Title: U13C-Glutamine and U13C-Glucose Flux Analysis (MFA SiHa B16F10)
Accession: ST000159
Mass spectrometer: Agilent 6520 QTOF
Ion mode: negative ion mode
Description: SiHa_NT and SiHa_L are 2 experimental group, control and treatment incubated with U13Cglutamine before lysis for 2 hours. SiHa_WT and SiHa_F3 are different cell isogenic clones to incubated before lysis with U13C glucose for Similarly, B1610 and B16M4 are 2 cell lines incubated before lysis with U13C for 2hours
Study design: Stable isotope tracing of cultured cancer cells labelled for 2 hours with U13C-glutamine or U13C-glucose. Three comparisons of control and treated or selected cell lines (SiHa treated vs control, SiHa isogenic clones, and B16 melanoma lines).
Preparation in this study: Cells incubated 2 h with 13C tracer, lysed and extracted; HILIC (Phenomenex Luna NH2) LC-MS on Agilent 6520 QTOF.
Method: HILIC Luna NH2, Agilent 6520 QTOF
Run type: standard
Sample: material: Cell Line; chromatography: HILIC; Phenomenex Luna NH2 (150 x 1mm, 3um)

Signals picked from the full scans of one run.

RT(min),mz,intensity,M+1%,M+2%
29.00,475.841,3.7e3,-,-
29.10,474.842,9.8e3,-,-
29.11,283.264,2.0e3,-,-
29.15,241.218,1.9e3,-,-
29.16,285.047,1.8e3,-,-
29.20,194.928,2.2e3,-,-
29.23,289.061,2.0e3,-,-
29.31,233.924,2.5e3,-,-
29.33,465.146,1.9e3,-,-
29.36,456.831,3.5e3,-,-
29.36,194.905,1.8e3,-,-
29.53,289.057,2.0e3,-,-
29.54,283.264,2.1e3,-,-
29.54,289.062,2.0e3,-,-
29.56,370.868,2.7e3,-,-
29.66,389.309,2.2e4,30,-
29.69,329.288,8.3e3,27,-
29.76,193.055,1.9e3,-,-
29.79,194.933,2.1e3,-,-
29.96,194.938,2.0e3,-,-
30.01,177.039,1.8e3,-,-
30.03,247.045,2.2e3,-,-
30.14,793.308,3.3e3,69,-
30.34,275.107,2.2e3,-,-
30.38,283.264,1.9e3,29,-
30.39,289.058,2.2e3,-,-
30.39,194.936,2.0e3,-,-
30.54,193.055,2.4e3,-,-
30.93,283.264,1.9e3,-,-
31.09,194.937,2.1e3,-,-
31.26,233.924,1.9e3,-,-
31.43,465.149,1.8e3,-,-
31.51,289.059,2.3e3,-,-
31.68,194.936,2.1e3,-,-
31.76,414.873,2.1e3,-,-
31.81,266.151,2.2e3,-,-
32.06,194.936,1.9e3,-,-
32.08,193.053,2.2e3,-,-
32.18,395.867,1.8e3,-,-
32.31,406.159,2.0e3,-,-
